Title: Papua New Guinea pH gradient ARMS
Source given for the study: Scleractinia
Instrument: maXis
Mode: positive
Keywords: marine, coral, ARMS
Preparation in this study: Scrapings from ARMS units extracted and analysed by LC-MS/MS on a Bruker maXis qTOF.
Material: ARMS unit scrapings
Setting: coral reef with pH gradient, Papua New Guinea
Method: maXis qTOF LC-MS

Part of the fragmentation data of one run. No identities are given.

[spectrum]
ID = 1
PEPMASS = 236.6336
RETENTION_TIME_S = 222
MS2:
101.0177:24
105.0741:31
115.0533:25
116.0608:41
117.0680:54
118.9994:27
131.0478:22
136.1121:100
137.1207:31
142.9194:23
150.0193:24
152.9439:23
153.0202:22
157.0044:22
162.9929:24
164.0694:23
185.1290:26
194.9111:22

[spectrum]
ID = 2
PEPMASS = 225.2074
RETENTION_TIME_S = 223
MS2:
58.0890:10
96.0850:11
101.9518:18
115.9643:10
119.9583:9
142.0047:12
152.1055:10
158.9653:11
183.0388:11
197.1734:9
198.9603:11
204.9731:10
206.9925:9
208.2052:19
209.2072:10
216.2029:44
220.2018:11
225.2062:100

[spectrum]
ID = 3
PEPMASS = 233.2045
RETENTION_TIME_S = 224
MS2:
130.9988:10
152.1418:7
152.9511:9
170.1119:7
170.9576:11
194.1859:20
196.1861:10
202.2041:12
206.1877:12
208.2039:19
210.2006:100
213.1945:6
215.0933:8
215.1957:8
223.1978:7
224.1992:58
231.2042:12
233.2048:18

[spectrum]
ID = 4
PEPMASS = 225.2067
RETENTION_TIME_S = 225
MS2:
99.9682:13
101.9500:32
110.0226:14
127.9743:16
143.9967:13
153.9545:13
166.9367:13
183.0092:13
186.9584:15
195.1805:14
206.1831:13
208.1994:15
209.2119:14
211.2028:15
216.1992:25
220.2108:16
223.2126:13
225.2073:100

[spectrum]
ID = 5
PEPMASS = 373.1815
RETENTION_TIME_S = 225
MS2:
118.0633:12
129.1092:14
134.0583:14
150.1021:16
156.0755:13
161.0902:12
168.0030:12
169.0855:13
170.0911:13
181.0542:14
211.0693:14
226.9418:15
239.0865:12
245.1154:13
263.1748:13
268.1083:15
274.0884:13
373.1866:100

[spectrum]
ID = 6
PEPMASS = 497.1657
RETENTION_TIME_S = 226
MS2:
216.0870:20
316.1629:19
328.1647:18
409.6704:26
416.1450:19
425.1499:44
438.1338:34
456.8569:19
458.8243:18
460.1515:43
461.1634:20
466.1414:21
475.1497:100
475.6632:33
476.1550:23
476.6604:20
495.2386:17
497.1649:22

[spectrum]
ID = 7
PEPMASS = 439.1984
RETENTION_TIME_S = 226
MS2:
120.0807:25
131.1252:26
135.0694:24
155.0728:26
156.1403:24
203.0986:25
245.1811:25
249.1597:38
280.1146:62
293.1638:28
298.1393:28
300.1323:25
315.1410:31
334.8938:28
348.4194:28
369.7014:29
429.4770:24
439.1953:100

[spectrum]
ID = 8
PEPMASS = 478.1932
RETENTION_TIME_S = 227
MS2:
133.0607:24
157.0597:36
167.0460:20
173.0566:23
185.0680:27
187.1469:24
197.1292:39
213.0651:25
215.1388:27
240.0563:31
258.0720:23
298.1174:100
299.1184:36
308.1207:26
336.1108:23
367.1604:31
413.1453:50
414.1503:22

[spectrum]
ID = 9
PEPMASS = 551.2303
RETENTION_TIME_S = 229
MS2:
116.0694:100
153.1087:24
318.1083:42
324.2287:29
328.0986:58
334.9337:23
360.1604:26
370.1385:53
401.1648:27
420.1804:31
437.1449:26
438.6608:35
443.1783:34
479.7080:37
483.2310:32
494.2088:24
495.2086:23
496.6923:25

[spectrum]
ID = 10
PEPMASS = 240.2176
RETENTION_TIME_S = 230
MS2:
98.0970:28
99.1006:9
99.1140:6
100.0753:12
110.0999:9
112.1095:7
126.1306:7
127.0990:100
142.1566:7
143.1264:7
159.9581:6
182.1927:7
183.1471:47
184.1529:6
197.1628:13
210.1857:11
229.2052:6
231.1900:9

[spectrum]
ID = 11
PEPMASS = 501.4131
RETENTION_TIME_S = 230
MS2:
120.0786:10
130.0517:8
142.0428:8
191.1121:11
196.1410:10
245.0720:8
250.1515:10
296.0090:9
325.1647:8
353.4225:8
360.1627:9
365.1768:8
372.1160:8
435.9765:9
458.1040:8
459.4014:23
460.4058:10
501.4168:100

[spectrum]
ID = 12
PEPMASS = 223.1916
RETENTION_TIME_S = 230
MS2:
101.9512:88
103.9631:32
115.9388:35
119.9600:29
136.9448:32
151.0864:32
152.1450:32
157.0492:29
166.1355:37
172.0434:31
177.9563:31
192.1479:33
202.1736:30
208.2072:49
209.1906:58
210.1836:100
214.1806:34
215.1954:30

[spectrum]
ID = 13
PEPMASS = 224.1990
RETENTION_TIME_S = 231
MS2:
98.0977:11
101.9526:17
142.9742:17
152.1426:10
160.1420:9
162.9269:9
176.9755:10
178.9560:9
182.0791:11
189.1638:9
202.1709:11
202.1964:11
209.1993:24
210.1850:32
215.1965:16
216.2019:21
222.1824:9
224.2001:100

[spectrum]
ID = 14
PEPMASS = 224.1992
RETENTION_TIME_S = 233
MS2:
96.0845:7
118.1171:5
122.0979:5
126.1262:4
132.9984:5
134.1231:5
138.9880:4
147.1304:4
169.0626:4
180.1761:5
196.1691:6
208.2040:8
209.2033:6
210.1837:4
212.1982:8
215.1951:8
222.1818:9
224.1997:100

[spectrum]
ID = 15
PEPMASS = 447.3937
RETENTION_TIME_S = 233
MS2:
107.9680:16
114.0949:16
136.0777:16
159.0786:15
162.0721:15
185.0831:16
187.0867:16
221.0508:15
242.1555:19
257.8719:15
297.9129:15
309.0204:15
314.2199:17
343.7216:17
416.1940:20
424.1489:20
431.2114:16
447.3957:100

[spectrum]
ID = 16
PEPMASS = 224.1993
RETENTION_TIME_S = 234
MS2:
99.9681:5
101.9533:11
110.0938:5
117.9835:5
128.0601:6
139.1382:8
143.9571:5
149.1310:5
151.0473:6
159.1162:6
189.1255:6
194.1866:5
197.0648:5
208.2081:5
210.1828:6
215.1933:12
222.1830:7
224.1992:100

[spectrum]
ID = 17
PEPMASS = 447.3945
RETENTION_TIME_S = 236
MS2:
118.0547:4
210.1889:4
212.2045:4
222.1818:10
224.1946:8
236.1952:4
238.2137:7
247.9999:4
250.0570:4
309.0094:3
315.0498:4
322.0392:4
400.2826:4
406.0368:4
428.1909:4
429.3824:8
430.3849:4
447.3949:100

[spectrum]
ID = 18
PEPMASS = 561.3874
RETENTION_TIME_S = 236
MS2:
169.0468:7
393.6568:8
395.1438:19
401.1431:8
405.1991:8
411.9412:9
413.1093:7
416.6545:11
417.1453:32
418.1388:8
419.1095:7
447.3944:100
448.4000:26
448.6626:7
449.4030:12
454.1510:7
478.1513:7
482.6704:7

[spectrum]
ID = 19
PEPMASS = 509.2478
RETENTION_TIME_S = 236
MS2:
209.0796:16
214.1021:16
225.0660:17
262.1234:19
369.2101:17
385.0294:21
389.1368:17
395.7246:16
402.1243:17
407.1203:20
412.6888:17
414.3805:16
416.1771:18
447.3981:100
448.3933:31
452.2106:17
486.1285:16
503.1757:17

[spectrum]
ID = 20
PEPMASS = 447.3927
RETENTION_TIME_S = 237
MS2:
141.1147:10
143.1076:9
145.0976:10
151.1355:10
183.0096:9
224.1924:11
228.1731:9
239.1423:9
252.1674:9
276.1190:11
297.1233:9
302.1564:14
310.1935:9
358.0436:9
377.1510:12
387.8781:10
445.2267:12
447.3947:100

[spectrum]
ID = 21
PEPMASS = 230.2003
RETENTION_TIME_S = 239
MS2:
97.0725:17
99.9921:19
107.0888:19
128.9692:20
144.1210:19
159.1286:17
167.1468:39
169.0579:17
182.0763:18
208.1939:18
209.1937:54
210.1835:46
215.1985:19
220.1991:35
221.2041:37
222.1813:29
223.7483:19
230.1999:100

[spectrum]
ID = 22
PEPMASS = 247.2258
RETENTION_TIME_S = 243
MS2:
98.0974:17
99.0981:4
112.1147:7
114.1270:3
127.0993:100
128.1016:4
128.1438:6
133.1016:4
138.0253:3
140.1410:4
142.1587:9
162.9396:3
163.1505:3
168.1730:6
183.1496:31
184.1517:3
191.1673:3
197.1649:9

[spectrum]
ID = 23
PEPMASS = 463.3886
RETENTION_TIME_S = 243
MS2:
111.0333:3
166.0871:3
172.0410:3
222.1859:4
225.1409:3
238.1799:8
259.8763:3
295.1095:3
316.3613:3
342.1367:3
343.1387:3
402.2125:3
404.1506:3
428.4467:3
445.3850:12
446.3815:6
461.2503:3
463.3878:100

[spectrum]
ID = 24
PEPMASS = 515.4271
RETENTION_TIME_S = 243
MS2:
149.0168:8
159.0861:7
194.9306:7
206.1234:8
232.0918:8
273.0421:8
301.7862:9
303.1257:9
336.8892:7
352.0398:7
352.4096:7
380.2881:8
396.8105:7
424.9934:8
473.4254:20
474.4200:20
510.5467:7
515.4305:100

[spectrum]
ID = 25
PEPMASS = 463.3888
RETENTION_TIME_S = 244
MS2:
104.0504:15
163.0819:17
222.1794:17
291.0210:15
300.1524:14
309.1602:19
312.1277:14
327.1777:18
343.1939:15
344.1864:15
349.1964:14
393.6690:14
401.2272:15
433.2095:17
446.4003:14
461.2319:14
461.4000:25
463.3893:100

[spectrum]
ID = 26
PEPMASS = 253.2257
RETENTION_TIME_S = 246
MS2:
93.0812:16
97.9904:17
98.0963:31
99.9894:22
123.0826:17
127.0986:100
130.1221:16
136.0079:18
146.9202:20
170.1665:16
170.9644:28
188.9694:17
193.1147:16
195.1361:20
210.1918:17
212.9418:16
213.9242:18
233.0506:16

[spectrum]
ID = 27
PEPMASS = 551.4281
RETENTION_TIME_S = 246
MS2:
115.9645:2
173.0891:2
189.1226:2
203.1113:2
261.9302:2
307.0779:2
313.1127:2
347.1870:2
359.1775:2
375.8839:2
387.1372:3
424.3983:2
509.4172:16
510.4184:4
511.4250:2
524.2534:2
525.1742:2
551.4296:100

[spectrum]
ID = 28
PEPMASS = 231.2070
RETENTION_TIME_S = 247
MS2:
95.0871:6
137.1289:7
138.1273:6
153.1507:5
159.1362:6
188.1523:6
202.1822:6
208.1850:9
208.2011:9
209.1994:20
210.1881:8
211.1845:8
222.1945:9
222.2168:6
223.1889:17
224.1997:14
225.2033:8
231.2079:100

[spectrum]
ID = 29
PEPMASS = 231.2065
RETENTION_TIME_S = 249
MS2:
104.0950:19
110.0957:21
122.0933:19
146.0146:22
180.8324:26
184.1661:21
185.0179:19
192.9073:20
197.0423:18
208.2032:21
210.2080:18
211.1786:19
214.9095:18
216.1981:23
222.2092:27
223.2045:19
224.1977:31
231.2072:100

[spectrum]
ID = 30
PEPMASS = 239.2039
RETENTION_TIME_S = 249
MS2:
98.0613:22
113.0766:20
123.0804:19
135.0857:19
138.1257:18
173.1541:20
194.1922:22
202.1835:22
208.1878:41
215.1956:20
216.2028:100
217.2081:20
222.1844:40
224.2023:40
230.2009:23
230.2337:20
231.1859:19
239.2035:18

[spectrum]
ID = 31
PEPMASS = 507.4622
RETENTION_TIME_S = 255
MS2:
100.0818:17
142.1639:25
185.1344:20
210.1862:28
269.1100:16
281.2545:17
306.0570:16
324.2979:26
364.1964:17
365.6830:21
366.3170:34
379.1725:20
380.3225:54
381.1266:16
381.3340:60
393.4635:20
420.8717:18
507.4635:100

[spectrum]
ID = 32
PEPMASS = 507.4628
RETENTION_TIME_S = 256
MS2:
100.0769:7
154.1224:9
168.1720:7
171.1439:7
182.1871:18
210.1864:18
212.1996:11
281.2583:36
310.2823:9
324.3023:10
325.3028:7
336.2971:7
366.3070:16
380.3260:68
381.3259:24
408.3923:8
409.3933:9
507.4627:100

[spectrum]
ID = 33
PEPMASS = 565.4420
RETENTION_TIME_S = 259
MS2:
140.1400:13
158.9606:13
205.1274:13
221.0210:14
248.9726:15
267.1125:20
307.8912:13
309.1322:16
363.0580:15
379.0780:13
391.0829:16
393.6729:14
423.2350:14
424.1240:13
436.6835:13
523.4342:23
524.9056:14
565.4470:100

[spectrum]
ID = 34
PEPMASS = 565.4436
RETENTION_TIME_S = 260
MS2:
228.1100:7
256.1203:11
272.8712:7
297.1129:9
309.8991:7
331.0301:7
358.9403:7
374.3194:7
393.8748:8
404.9993:8
424.4234:8
490.0224:8
513.1898:8
520.9009:7
523.4307:12
525.4485:8
535.8045:10
565.4457:100

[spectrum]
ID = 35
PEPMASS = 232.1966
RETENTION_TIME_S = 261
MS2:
110.0982:8
112.1098:8
121.1027:9
146.1257:10
156.0487:7
160.0291:7
170.9623:7
195.1921:8
196.1650:9
208.1661:8
208.2031:19
209.0054:8
209.1951:100
210.1877:9
222.2054:10
223.1912:51
223.2184:22
232.1969:13

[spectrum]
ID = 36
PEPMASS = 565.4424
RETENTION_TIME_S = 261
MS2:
206.8903:9
211.1081:11
235.0303:10
251.7411:10
291.1167:11
339.1254:11
341.1368:14
353.0756:14
359.1031:11
374.9865:10
402.4249:10
419.0660:10
431.1831:10
452.8598:9
469.8251:9
523.4283:16
524.4326:20
565.4421:100

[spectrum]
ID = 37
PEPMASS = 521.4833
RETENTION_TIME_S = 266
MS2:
182.1913:50
194.1086:50
197.2153:60
208.1596:54
222.1197:59
227.9923:56
272.9134:50
281.2587:100
290.1385:58
311.0416:52
336.2897:55
366.3276:57
374.4457:53
380.3207:87
422.4208:66
423.4101:53
462.2233:56
468.1941:58

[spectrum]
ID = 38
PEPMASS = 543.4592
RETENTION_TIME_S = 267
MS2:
145.0423:3
150.9641:3
175.0717:3
199.1768:3
310.1266:3
343.8762:3
371.1263:3
392.1106:3
409.0825:3
436.1055:4
436.5337:3
451.4959:3
459.1526:3
490.8507:3
501.4466:35
502.4545:9
503.4506:5
543.4609:100

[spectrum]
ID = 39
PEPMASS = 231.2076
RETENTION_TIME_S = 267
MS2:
110.0937:7
119.0856:4
119.1210:4
124.1137:4
126.1292:4
127.0396:3
161.1409:4
177.9988:4
202.1893:4
208.1742:5
208.2067:7
211.0584:4
217.2042:5
220.2121:4
222.2110:10
223.1970:6
224.1989:19
231.2080:100

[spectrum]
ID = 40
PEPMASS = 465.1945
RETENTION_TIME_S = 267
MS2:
181.0970:10
207.1132:19
235.1068:16
292.0812:10
303.1394:11
318.1406:10
327.1498:15
340.1336:21
348.6592:11
349.1327:10
361.6751:10
362.1408:11
442.2044:12
451.2000:12
462.4131:20
463.3963:20
463.4026:23
465.1982:100

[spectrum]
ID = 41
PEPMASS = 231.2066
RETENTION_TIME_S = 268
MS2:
95.0870:7
116.0547:7
123.0453:8
129.0553:8
141.1148:7
145.9452:7
152.1453:7
158.0612:8
158.9274:11
178.9802:8
186.1624:9
208.2023:10
209.1976:7
211.1571:7
221.1929:9
222.2083:22
224.2013:12
231.2070:100

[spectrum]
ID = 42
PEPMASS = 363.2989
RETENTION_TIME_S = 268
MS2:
105.0680:21
110.0981:23
127.0936:22
130.0845:24
142.0823:33
143.0862:21
173.1288:24
187.1194:24
191.0766:19
215.1785:22
216.1819:21
220.0578:20
246.2223:100
247.2492:19
259.1904:22
318.2476:20
346.2638:32
363.2936:21

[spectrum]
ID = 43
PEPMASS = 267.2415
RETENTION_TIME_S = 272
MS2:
98.0973:24
117.0731:14
127.0375:13
127.0995:100
127.1292:14
160.9844:12
167.0833:13
170.1641:12
183.1487:20
184.1556:14
189.0955:13
198.1688:14
202.9489:17
203.8326:16
207.1159:13
208.2117:15
221.1454:13
235.1947:17

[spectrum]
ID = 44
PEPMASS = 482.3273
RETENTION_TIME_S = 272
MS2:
149.0460:10
153.0499:10
163.0743:8
170.9620:9
172.9558:9
187.1737:10
208.8641:8
240.9121:9
270.0938:10
284.1901:9
319.0644:8
320.1710:8
323.9138:9
330.1255:8
340.1555:9
371.3873:9
462.2799:9
482.3264:100

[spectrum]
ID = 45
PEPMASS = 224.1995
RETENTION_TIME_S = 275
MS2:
98.0989:3
108.0196:3
121.1020:3
139.0794:3
139.1404:4
147.1302:3
182.1622:3
187.9721:3
196.2107:3
201.1782:3
206.1901:5
208.2046:12
210.1823:7
215.1929:4
220.1991:5
222.1904:5
222.2219:4
224.1994:100

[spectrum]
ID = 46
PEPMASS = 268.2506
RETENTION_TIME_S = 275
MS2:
103.0742:13
105.0882:14
107.9699:13
127.0985:100
155.1248:12
156.0681:19
157.0966:13
163.1504:12
168.1837:14
179.1476:13
182.1085:14
183.1477:28
191.1671:16
209.1199:13
210.9138:12
213.1045:16
227.2179:15
266.1796:14

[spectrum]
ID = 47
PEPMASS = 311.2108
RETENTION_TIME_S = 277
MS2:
98.9818:20
101.9518:18
108.0837:20
115.9644:16
131.0841:17
135.0464:19
146.1084:22
150.0948:16
151.0349:21
162.0160:20
194.0974:67
212.9970:17
221.9301:17
222.1080:18
224.1044:100
225.1098:27
226.1122:22
235.0998:23

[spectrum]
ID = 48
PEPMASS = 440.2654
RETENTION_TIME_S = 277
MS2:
152.0099:15
180.0971:15
212.1468:16
243.1317:14
253.0999:16
267.1024:15
271.9675:19
296.1596:16
296.2934:100
297.2972:50
316.1697:16
342.2922:26
343.1263:14
343.3042:17
385.1299:43
420.2103:14
425.2514:15
437.2738:15

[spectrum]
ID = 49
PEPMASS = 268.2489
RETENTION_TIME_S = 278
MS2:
96.0849:6
98.0968:10
99.0868:7
99.1046:6
106.0949:6
110.0958:6
112.1116:7
127.0984:100
135.1227:8
156.1735:21
157.1729:7
183.1498:27
196.1438:7
196.2110:6
197.1659:9
198.1725:7
213.0697:6
229.1660:6

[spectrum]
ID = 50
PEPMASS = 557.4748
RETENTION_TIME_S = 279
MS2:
109.0667:11
207.0960:9
245.0846:8
285.1066:8
321.1580:8
327.9161:10
342.2433:9
345.0989:9
365.2051:10
377.3170:9
399.4313:13
414.2228:11
462.2967:9
515.4751:9
515.6903:8
519.3122:8
555.3602:16
557.4760:100

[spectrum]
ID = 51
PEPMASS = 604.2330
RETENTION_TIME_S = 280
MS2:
324.1685:15
351.2080:17
435.1459:54
436.1519:15
448.7311:16
457.1540:22
468.1740:18
477.6900:78
478.1864:59
479.2017:26
491.6844:100
492.1911:55
492.6915:30
500.2124:15
500.7077:16
512.6945:16
585.2398:17
604.2389:15

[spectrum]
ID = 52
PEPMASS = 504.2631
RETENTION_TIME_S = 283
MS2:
191.1040:8
214.0093:7
236.1633:8
239.1023:7
271.1284:6
311.0388:7
336.1190:8
341.0958:7
345.2323:9
378.1683:7
387.1808:9
391.1697:7
391.1973:7
427.0351:7
430.2490:8
443.3130:7
502.4830:7
504.2652:100

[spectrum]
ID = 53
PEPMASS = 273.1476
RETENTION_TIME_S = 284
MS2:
98.0969:38
107.0866:24
110.0972:28
127.0976:100
133.1006:26
155.0630:23
169.0703:23
176.0924:23
183.1442:36
198.1811:24
206.9243:29
209.0979:28
210.9458:45
214.9173:30
239.1884:32
244.1328:43
253.1320:27
254.9273:25

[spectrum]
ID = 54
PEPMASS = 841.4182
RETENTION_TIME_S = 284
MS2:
260.8879:12
365.2001:15
425.2356:17
470.2342:13
508.4489:13
579.2960:44
579.4315:13
580.2986:48
700.3823:14
702.8968:14
723.3253:13
726.3621:100
726.4276:17
727.3636:27
728.3760:16
748.7603:14
749.2510:14
838.4611:13

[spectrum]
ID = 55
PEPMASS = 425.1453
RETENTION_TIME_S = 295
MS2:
115.0384:14
137.0566:14
155.1174:15
156.0806:13
182.9151:16
223.1392:13
224.0676:100
224.1035:14
225.0734:14
241.0787:14
242.0584:14
242.0802:14
247.0606:15
282.1736:18
349.1590:14
363.1867:13
364.2419:13
371.0687:13

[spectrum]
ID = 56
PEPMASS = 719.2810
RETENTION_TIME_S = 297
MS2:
115.0961:4
174.1277:4
213.1628:5
304.0203:5
324.2218:4
325.1490:4
349.1703:4
358.1752:4
358.9214:6
363.0049:4
386.1201:5
419.2321:4
450.3255:4
514.8907:4
663.2288:4
664.2247:4
688.4579:4
719.2834:100

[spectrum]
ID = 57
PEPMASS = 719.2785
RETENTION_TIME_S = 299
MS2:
158.9617:18
213.1606:20
301.1300:19
315.1804:17
326.2429:18
374.1311:18
401.2675:23
428.0518:20
445.2177:19
586.1581:18
627.1910:19
633.2412:18
688.4682:26
689.4702:27
690.4167:18
708.4749:19
710.4150:19
719.2796:100

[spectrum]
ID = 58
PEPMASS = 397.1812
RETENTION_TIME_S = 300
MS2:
143.0910:9
160.1195:8
167.0323:10
189.1612:10
219.8895:8
222.8981:10
228.0860:8
230.1043:8
255.9962:11
262.9301:10
269.0548:10
274.2176:10
310.9055:9
311.1477:30
312.1455:12
358.1266:8
394.2184:9
397.1833:100

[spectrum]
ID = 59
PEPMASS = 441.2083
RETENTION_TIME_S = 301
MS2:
105.0700:8
107.9681:13
188.1908:9
215.0004:9
219.1022:11
219.1759:8
227.0683:11
235.0620:10
245.0443:9
246.9046:10
289.0758:8
295.1268:10
309.1126:8
355.1760:14
355.4200:8
393.2075:10
411.2047:9
441.2107:100

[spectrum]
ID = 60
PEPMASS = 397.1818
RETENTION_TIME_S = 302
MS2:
107.0890:13
149.1337:10
154.0538:14
183.1068:10
185.0996:13
218.0903:10
221.0570:10
237.1525:12
253.0468:12
255.1311:11
260.9365:11
282.1342:12
302.1775:13
304.1805:13
311.1476:10
323.1554:11
343.1945:11
397.1827:100
